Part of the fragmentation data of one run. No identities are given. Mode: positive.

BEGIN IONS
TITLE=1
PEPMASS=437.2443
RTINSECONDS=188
194.108 999
320.895 942
408.892 914
266.881 885
249.921 842
375.219 842
305.918 828
346.922 828
382.996 828
421.880 757
129.046 685
281.997 685
275.071 671
213.944 628
416.911 628
285.127 614
365.118 614
179.213 599
276.039 571
302.849 571
237.050 557
333.094 543
308.877 514
316.897 500
337.153 500
194.127 485
322.087 485
401.054 443
362.969 414
263.017 385
329.190 385
329.353 357
357.228 357
358.802 357
407.179 343
418.913 343
END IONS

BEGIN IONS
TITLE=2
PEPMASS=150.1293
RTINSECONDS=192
135.103 999
134.096 692
136.108 270
120.081 226
150.128 106
121.086 102
118.071 80
107.088 75
136.989 75
107.074 74
63.885 58
108.079 50
106.073 40
END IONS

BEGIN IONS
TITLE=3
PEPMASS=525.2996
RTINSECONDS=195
231.079 999
343.317 910
267.015 850
336.981 835
257.025 791
351.179 776
356.980 776
502.203 776
285.984 746
299.034 701
311.054 701
421.916 701
277.105 686
350.389 686
520.615 671
339.977 627
344.162 627
450.831 611
451.863 611
459.468 611
336.145 567
441.119 552
336.875 537
378.882 507
324.936 432
421.160 432
517.821 432
485.043 403
328.862 388
321.901 343
351.060 328
394.849 313
END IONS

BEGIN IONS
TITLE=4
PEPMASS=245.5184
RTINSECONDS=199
184.958 999
186.958 514
227.020 333
193.987 272
209.009 266
185.958 242
222.900 219
176.987 202
203.050 199
116.956 181
230.009 178
239.006 178
160.990 172
122.977 166
120.081 164
211.994 161
145.019 158
101.949 155
137.997 155
196.968 152
126.930 149
197.010 149
156.990 143
127.006 140
168.991 140
161.986 137
178.994 137
196.142 137
197.787 137
132.064 134
163.981 134
206.928 131
122.054 129
123.122 129
147.984 126
191.006 126
END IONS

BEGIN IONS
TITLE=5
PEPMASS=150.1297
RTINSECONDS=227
135.102 999
134.094 569
120.079 121
136.105 118
120.096 93
134.949 89
91.054 87
105.041 84
119.077 83
136.935 73
121.086 71
118.067 66
120.013 66
103.051 60
133.085 60
108.079 53
136.043 50
117.070 45
END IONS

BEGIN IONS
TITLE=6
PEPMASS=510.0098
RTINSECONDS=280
474.260 999
462.249 589
430.302 578
475.258 471
281.179 449
360.165 354
329.996 342
481.255 342
279.097 331
323.979 331
349.157 320
185.966 314
413.278 314
504.249 314
423.214 309
476.279 309
363.166 297
448.325 297
507.255 297
490.322 292
288.924 286
391.207 286
455.930 281
440.070 275
361.102 269
337.247 264
317.173 258
440.183 258
394.201 253
456.253 253
489.283 253
377.145 247
412.272 241
279.196 236
412.307 236
505.271 236
END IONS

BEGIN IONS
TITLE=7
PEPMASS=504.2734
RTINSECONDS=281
502.456 999
378.097 751
246.229 652
486.261 581
175.956 496
233.126 432
309.045 418
282.903 411
126.055 404
348.213 404
297.913 397
307.135 397
149.056 375
209.122 375
456.172 368
373.167 347
469.759 340
390.338 333
476.286 333
122.096 319
365.114 305
389.179 298
446.919 291
491.292 291
363.139 283
437.248 276
277.205 255
280.138 255
334.891 255
415.202 255
429.208 255
471.296 255
318.937 241
489.300 227
448.245 220
460.257 220
END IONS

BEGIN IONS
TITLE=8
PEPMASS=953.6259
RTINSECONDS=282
488.299 999
489.297 449
807.592 195
107.962 173
680.245 165
780.951 159
466.323 154
504.266 145
754.806 140
753.074 128
493.186 123
802.978 112
488.357 109
619.189 109
483.283 106
636.232 106
847.638 106
133.978 103
438.710 103
609.879 103
899.973 103
484.763 98
821.702 98
935.556 98
905.145 84
953.612 81
490.494 70
510.300 64
137.022 53
510.268 53
815.916 53
891.093 53
795.989 47
END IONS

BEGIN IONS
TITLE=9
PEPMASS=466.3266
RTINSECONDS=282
337.251 999
412.285 930
319.239 533
227.142 367
199.146 327
413.287 310
213.163 306
158.079 299
209.130 290
320.241 257
338.252 169
198.111 150
295.239 150
227.177 140
241.194 139
187.111 136
197.133 136
229.156 136
131.085 130
214.164 129
147.118 127
159.114 122
211.145 122
277.190 121
225.161 120
243.174 110
105.070 109
228.147 107
121.100 105
430.288 105
183.116 103
309.256 102
157.101 97
212.143 93
257.172 91
304.185 90
END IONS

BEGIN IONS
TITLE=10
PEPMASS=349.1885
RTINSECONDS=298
130.085 999
147.116 200
131.087 187
158.926 145
192.075 117
112.985 115
321.112 115
128.987 110
107.049 106
153.092 101
141.041 99
180.021 99
105.065 97
98.975 95
266.134 95
131.043 93
213.019 90
280.064 88
93.073 79
231.903 79
151.077 77
289.024 77
96.960 73
268.085 73
128.064 71
109.120 70
262.094 70
191.017 66
307.054 66
242.139 62
333.185 60
221.082 51
166.853 48
129.021 40
286.974 37
END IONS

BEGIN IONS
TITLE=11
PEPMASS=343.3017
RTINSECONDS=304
240.228 999
241.226 201
229.120 143
237.912 143
135.114 141
213.080 136
111.123 134
105.072 130
215.130 130
318.979 130
146.121 127
186.943 123
153.065 121
95.082 118
167.113 116
183.164 114
131.077 105
159.117 105
258.962 105
117.071 103
120.087 103
224.033 103
157.065 98
168.086 98
187.096 98
194.923 94
237.234 89
261.061 85
177.146 74
239.292 72
201.017 69
213.159 69
252.862 67
217.099 65
END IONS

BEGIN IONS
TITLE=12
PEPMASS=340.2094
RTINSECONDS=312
130.085 999
162.918 126
208.121 120
331.197 110
222.190 104
226.018 96
119.084 94
105.071 91
253.134 91
97.064 88
198.129 88
207.106 86
277.947 86
183.137 83
132.089 81
131.086 77
140.942 77
107.086 76
196.907 76
130.893 74
216.109 69
234.931 67
165.076 64
259.157 64
214.917 62
217.155 62
257.143 61
285.146 61
289.915 59
188.924 56
267.089 52
270.918 51
302.246 44
222.941 40
268.845 30
END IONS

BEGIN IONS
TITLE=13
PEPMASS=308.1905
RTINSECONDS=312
120.079 999
121.082 276
306.162 216
93.075 210
103.049 195
131.045 174
236.915 174
243.004 174
159.051 165
149.058 159
149.085 156
156.036 150
127.988 141
104.056 138
142.017 138
153.060 135
206.940 129
139.011 123
210.049 120
140.135 117
280.211 114
122.086 111
214.086 111
200.114 105
288.842 102
166.083 99
119.965 96
220.996 90
129.931 84
306.200 81
269.145 63
160.894 51
223.209 51
END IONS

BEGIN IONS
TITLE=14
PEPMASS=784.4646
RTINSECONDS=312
609.343 999
351.902 362
481.900 356
630.740 333
372.940 310
569.804 304
346.258 286
107.963 280
586.784 275
374.941 269
124.045 263
426.852 257
515.898 257
610.354 257
615.736 257
613.397 251
657.254 251
692.758 251
524.098 240
586.736 240
356.912 234
583.064 234
593.340 234
754.175 234
158.966 228
475.868 228
367.219 222
480.207 222
594.819 222
302.907 205
502.305 199
563.298 199
600.039 199
418.880 187
774.146 181
637.375 158
END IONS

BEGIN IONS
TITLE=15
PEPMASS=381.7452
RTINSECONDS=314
148.111 999
196.133 714
160.104 460
142.097 383
288.190 331
197.135 324
143.081 290
182.123 290
98.060 272
149.112 272
262.182 254
308.182 231
288.688 226
156.956 195
263.181 195
229.192 182
233.074 164
281.282 164
283.107 164
152.138 157
183.060 157
254.139 157
343.696 157
107.968 151
195.894 151
165.084 149
260.030 149
105.067 146
290.179 146
303.185 146
123.043 144
116.993 141
154.051 141
166.080 141
179.061 141
221.020 141
END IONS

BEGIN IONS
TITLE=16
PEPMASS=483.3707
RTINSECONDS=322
281.255 999
451.332 651
452.343 305
282.258 201
197.200 187
393.295 157
171.079 153
395.283 134
129.073 132
453.323 132
253.036 130
105.069 128
119.082 126
379.060 126
347.162 124
135.116 120
167.112 120
111.080 118
326.196 118
164.075 114
392.873 114
131.082 112
133.060 112
156.093 108
305.135 106
198.204 104
283.247 102
90.977 100
313.134 100
111.024 98
113.043 98
441.097 98
385.195 96
215.077 94
425.311 94
207.060 90
END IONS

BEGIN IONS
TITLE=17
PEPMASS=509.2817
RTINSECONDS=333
339.217 999
285.133 868
347.210 840
170.118 811
203.050 811
305.163 796
140.142 782
365.277 753
194.116 738
293.044 738
303.129 738
109.097 724
227.073 724
331.135 709
341.096 709
393.856 709
507.363 695
141.093 680
177.040 666
351.081 666
244.196 651
266.173 651
314.866 608
286.893 593
315.081 593
346.980 593
507.322 593
220.930 579
397.165 579
309.979 550
318.833 550
358.764 536
107.972 521
226.099 521
193.063 507
295.910 507
END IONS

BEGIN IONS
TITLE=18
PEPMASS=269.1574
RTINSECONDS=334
141.067 999
129.069 799
117.070 789
165.068 774
167.083 767
143.084 734
155.084 707
153.068 672
178.074 535
128.060 522
171.080 472
142.074 467
152.061 460
157.100 450
131.083 397
154.076 390
179.082 390
191.087 387
166.077 357
182.100 332
169.100 330
115.054 315
168.086 315
157.065 287
130.072 282
145.102 282
213.089 272
155.054 267
183.117 262
169.067 240
181.098 237
144.055 232
145.060 230
185.104 220
156.086 210
105.067 182
END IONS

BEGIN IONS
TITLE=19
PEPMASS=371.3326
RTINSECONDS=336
268.259 999
309.121 217
327.120 211
186.024 199
215.080 199
269.269 199
173.994 189
295.143 189
223.131 186
310.130 186
106.079 180
252.941 177
296.139 174
115.053 171
247.050 171
173.069 168
247.071 159
129.064 153
222.213 153
277.078 153
277.101 153
332.233 153
142.052 150
273.074 150
323.126 150
338.162 150
178.999 147
183.061 144
203.998 144
225.065 144
308.149 144
354.176 144
159.961 140
216.167 140
309.916 140
196.053 137
END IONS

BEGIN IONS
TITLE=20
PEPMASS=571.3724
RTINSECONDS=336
229.074 999
311.154 828
366.175 815
200.960 802
399.397 736
121.064 723
226.773 723
263.924 723
552.558 697
107.972 684
261.179 684
283.200 670
373.158 670
391.092 631
438.867 618
544.295 618
467.857 604
265.138 591
414.026 591
352.182 578
396.162 578
509.305 578
513.346 565
276.131 539
347.095 539
364.220 539
258.174 513
215.051 500
137.054 473
419.181 473
489.263 473
362.873 460
129.979 447
311.864 447
377.125 447
194.926 434
END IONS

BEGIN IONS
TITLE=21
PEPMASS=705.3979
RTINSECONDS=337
437.207 999
294.925 983
437.177 967
226.956 902
234.069 902
637.360 886
506.041 821
662.223 789
335.142 774
364.901 757
570.793 757
590.266 725
455.139 709
306.130 677
278.900 660
391.222 660
485.779 660
571.345 645
441.896 612
353.121 580
438.209 580
685.308 580
525.183 564
703.304 564
312.891 548
381.315 548
605.806 548
383.923 516
445.069 516
436.894 500
317.995 483
350.839 467
261.077 451
393.149 451
682.727 451
663.289 435
END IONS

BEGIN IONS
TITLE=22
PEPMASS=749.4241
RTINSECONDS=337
438.205 999
437.199 925
158.961 896
355.019 838
691.371 838
184.073 822
329.110 749
510.829 749
592.725 734
226.953 720
659.358 705
267.131 676
277.055 676
453.162 676
690.738 676
288.920 661
421.250 661
587.161 661
333.199 647
484.828 617
631.845 617
301.212 602
309.157 602
620.283 602
398.892 587
404.929 558
689.368 543
641.225 514
644.985 514
351.178 500
369.010 500
392.881 485
499.237 470
558.817 470
521.782 441
568.978 441
END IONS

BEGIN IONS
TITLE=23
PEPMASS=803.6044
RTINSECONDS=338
617.497 999
689.532 732
599.486 726
635.501 543
653.514 524
137.092 456
333.238 438
309.203 403
654.518 403
351.249 394
671.519 385
273.191 372
121.101 341
393.276 329
285.251 323
147.111 320
463.395 316
655.526 313
517.430 310
321.272 307
636.508 307
481.401 301
600.499 301
307.214 276
352.254 267
438.197 261
412.275 258
767.553 236
364.332 233
618.498 230
339.292 226
228.196 217
259.177 217
271.213 217
619.498 217
233.220 208
END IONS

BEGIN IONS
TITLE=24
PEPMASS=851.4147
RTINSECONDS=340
437.193 999
438.197 156
439.203 101
212.212 36
597.838 33
END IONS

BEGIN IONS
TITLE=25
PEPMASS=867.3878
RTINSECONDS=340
453.167 999
454.168 353
455.167 181
763.744 65
437.195 61
769.226 61
329.118 49
774.097 48
335.051 46
353.087 45
362.945 45
315.944 41
788.722 41
452.934 40
732.952 40
849.521 40
456.157 39
548.138 39
662.987 39
827.519 39
159.969 38
727.177 38
729.143 37
822.922 37
339.082 36
827.559 36
420.682 35
457.179 35
631.256 35
863.997 35
453.260 35
438.193 34
377.744 32
828.504 32
863.424 32
414.091 31
END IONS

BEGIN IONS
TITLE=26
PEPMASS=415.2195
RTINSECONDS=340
119.086 999
135.079 345
409.226 125
256.971 112
343.243 108
175.146 105
242.917 103
123.074 96
134.063 94
103.056 92
119.004 91
271.200 89
203.232 87
214.978 87
107.084 85
189.014 85
288.193 85
237.025 84
285.143 84
289.106 84
151.075 80
237.203 80
107.966 77
120.092 77
360.924 77
220.931 75
238.133 75
141.070 71
375.253 71
193.108 70
263.123 70
325.133 70
145.062 68
129.058 66
173.129 66
342.885 65
END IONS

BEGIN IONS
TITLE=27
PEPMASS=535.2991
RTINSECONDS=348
214.923 999
209.090 968
415.957 953
174.076 891
421.316 876
429.245 876
195.099 845
276.152 845
473.325 830
400.138 799
516.337 768
533.252 768
432.174 737
435.312 722
516.307 722
224.111 691
257.105 691
261.235 691
272.162 676
533.348 676
243.920 661
367.087 630
417.180 630
316.872 615
357.202 615
471.210 615
221.118 599
333.229 584
281.092 568
474.252 568
430.083 553
491.173 553
491.266 553
236.955 538
426.849 538
270.902 507
END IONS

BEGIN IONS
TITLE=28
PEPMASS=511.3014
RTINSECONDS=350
509.275 999
203.051 984
161.094 954
375.971 954
163.075 880
187.115 864
147.068 835
411.064 805
193.119 790
339.173 745
508.332 730
349.236 715
107.966 686
317.173 686
306.922 671
236.915 641
354.296 641
313.212 626
314.863 626
305.191 611
220.929 596
443.157 596
135.007 581
289.011 581
263.165 566
159.107 551
477.146 551
486.205 551
493.261 536
397.177 492
508.283 492
267.080 462
472.337 447
507.933 447
508.229 447
236.135 432
END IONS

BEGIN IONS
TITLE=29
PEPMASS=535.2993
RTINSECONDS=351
194.929 999
373.234 969
344.881 940
264.959 911
453.967 896
247.135 867
312.979 823
230.103 808
359.258 808
364.828 808
332.150 779
313.116 764
520.346 749
158.958 735
329.164 735
404.820 735
371.856 720
384.875 720
493.273 720
283.144 705
379.257 691
447.208 676
329.103 661
352.141 661
377.152 661
403.180 661
333.235 646
520.378 646
262.906 617
274.909 602
301.071 602
336.221 602
240.158 588
301.219 573
522.978 558
415.201 529
END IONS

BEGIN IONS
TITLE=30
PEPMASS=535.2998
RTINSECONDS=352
239.159 999
175.049 799
283.073 777
107.965 721
153.092 710
158.958 677
303.039 666
352.391 666
443.231 666
154.093 644
422.259 644
313.973 632
125.095 621
171.098 621
262.927 610
239.101 600
213.115 588
422.848 588
312.908 577
411.188 577
145.095 555
237.114 555
461.286 544
231.136 522
444.254 522
479.858 522
508.932 522
195.101 500
323.183 500
334.883 500
455.155 500
532.418 488
275.193 477
479.152 477
533.163 477
277.210 466
END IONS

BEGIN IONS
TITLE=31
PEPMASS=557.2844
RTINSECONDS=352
301.098 999
274.107 420
443.209 286
110.108 279
471.194 276
273.110 258
555.261 231
534.087 224
279.157 203
401.906 193
528.229 193
184.881 189
444.202 189
307.151 183
341.147 172
457.136 172
264.924 169
355.281 169
253.099 165
272.098 158
472.202 158
473.150 155
473.219 155
289.165 152
387.170 141
405.025 141
364.174 134
555.383 134
304.832 131
278.182 127
233.186 124
303.118 124
395.042 124
555.308 121
301.938 117
261.176 114
END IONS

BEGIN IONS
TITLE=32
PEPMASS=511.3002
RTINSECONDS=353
135.120 999
123.111 891
319.153 810
220.937 770
119.084 742
137.124 729
213.103 729
299.212 729
203.140 716
193.113 689
251.115 689
375.141 689
197.077 675
245.145 675
354.820 675
417.097 675
226.962 662
458.064 648
509.305 648
203.044 635
107.967 621
224.107 608
277.104 608
325.168 608
366.884 608
469.292 608
173.129 594
259.090 594
474.276 594
493.295 594
207.134 581
328.883 581
159.119 567
163.110 567
132.989 554
219.086 554
END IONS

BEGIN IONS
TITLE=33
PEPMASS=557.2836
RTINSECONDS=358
557.276 999
273.109 380
443.205 354
301.102 343
279.158 335
471.204 215
444.215 137
302.110 116
472.204 98
274.109 84
445.223 70
308.163 63
329.162 63
414.400 61
498.820 60
193.075 54
216.924 49
223.093 49
279.196 49
475.683 49
158.966 48
209.113 48
363.196 48
555.300 44
303.078 43
421.181 43
529.284 42
348.135 41
307.153 40
175.144 39
337.285 39
390.129 39
477.308 39
480.806 39
508.763 39
369.241 39
END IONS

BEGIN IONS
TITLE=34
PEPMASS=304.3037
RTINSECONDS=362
212.235 999
213.118 181
232.106 162
134.943 155
179.042 148
163.113 143
91.054 138
213.241 135
198.909 106
212.262 106
234.938 102
270.876 102
209.084 94
247.126 90
END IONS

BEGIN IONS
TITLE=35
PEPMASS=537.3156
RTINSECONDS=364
535.314 999
262.915 902
128.058 846
298.889 805
237.102 791
332.913 777
358.308 777
274.141 763
143.082 749
351.030 721
276.181 680
410.826 666
339.195 638
359.273 638
416.781 611
107.963 583
265.067 583
493.278 583
267.158 569
381.016 569
291.021 541
341.170 513
382.194 486
195.099 472
176.075 458
281.175 458
263.931 444
428.252 416
196.039 402
195.051 388
247.201 388
440.362 388
336.231 347
220.059 319
259.132 305
END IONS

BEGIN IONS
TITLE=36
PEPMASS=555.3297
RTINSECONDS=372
289.154 999
233.091 480
290.154 161
296.258 150
107.968 145
251.103 143
205.069 134
278.246 134
246.938 131
155.046 129
149.129 122
157.018 115
420.924 113
268.963 111
291.201 108
234.087 106
553.375 106
291.161 104
336.246 104
495.341 104
216.930 102
297.264 99
453.227 99
232.103 95
287.198 95
352.213 95
307.168 92
473.091 92
187.053 90
376.910 88
243.293 85
464.795 85
545.751 83
264.954 76
289.784 74
98.982 72
END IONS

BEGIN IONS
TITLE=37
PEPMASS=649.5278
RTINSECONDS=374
336.247 999
337.254 461
338.264 320
611.081 210
221.149 174
135.049 171
185.043 171
306.286 166
459.142 166
226.940 152
289.092 149
290.009 146
317.080 146
432.867 146
200.954 138
337.097 138
369.958 138
228.147 135
381.197 135
420.836 135
270.973 132
189.044 130
417.276 130
573.286 127
248.086 124
313.077 121
380.149 121
396.843 121
452.213 121
261.054 119
246.928 116
513.341 116
232.102 113
477.876 113
603.402 113
436.860 110
END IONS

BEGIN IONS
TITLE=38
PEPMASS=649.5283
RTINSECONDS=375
336.248 999
337.249 382
315.197 226
316.199 207
337.172 173
336.323 160
565.772 131
226.948 129
351.170 129
255.138 127
338.249 120
559.413 118
316.984 116
471.095 116
407.278 114
357.156 112
378.908 112
431.162 112
603.332 108
365.131 106
135.113 103
601.213 101
184.072 99
360.227 99
363.206 99
235.123 97
338.175 97
214.010 95
477.744 95
550.786 95
260.237 93
585.082 93
647.016 93
359.214 91
377.182 91
254.113 89
END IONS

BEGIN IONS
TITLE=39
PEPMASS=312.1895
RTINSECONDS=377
271.132 999
136.989 774
281.131 715
119.086 656
148.083 646
129.082 637
130.061 627
194.021 617
223.952 617
147.972 607
185.024 598
153.092 578
95.088 568
207.114 558
238.898 558
133.092 548
201.008 548
121.101 539
115.036 529
179.980 519
107.964 500
121.965 490
135.113 480
285.940 480
165.083 470
293.214 470
272.131 460
160.132 441
217.049 441
281.214 441
117.068 431
147.116 431
248.105 431
215.174 421
254.294 421
275.196 411
END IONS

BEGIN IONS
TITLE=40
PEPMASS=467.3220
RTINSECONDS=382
449.299 999
196.968 969
431.296 953
353.199 937
259.969 907
318.180 861
436.221 861
188.913 845
262.926 845
318.844 845
248.912 799
341.203 799
219.174 784
327.268 784
205.152 769
322.819 769
333.149 769
403.329 753
361.226 738
452.277 738
360.145 723
158.964 707
338.162 692
389.217 676
405.145 615
465.283 615
261.222 584
378.297 569
215.142 553
359.262 553
173.080 538
425.127 538
271.088 523
375.180 507
388.248 507
419.202 507
END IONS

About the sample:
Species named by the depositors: Scleractinia
Acquired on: maXis
Preparation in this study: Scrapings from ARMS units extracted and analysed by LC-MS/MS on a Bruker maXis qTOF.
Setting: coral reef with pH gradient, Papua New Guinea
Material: ARMS unit scrapings
Method: maXis qTOF LC-MS
Project: Papua New Guinea pH gradient ARMS
Tags: marine, coral, ARMS
Repository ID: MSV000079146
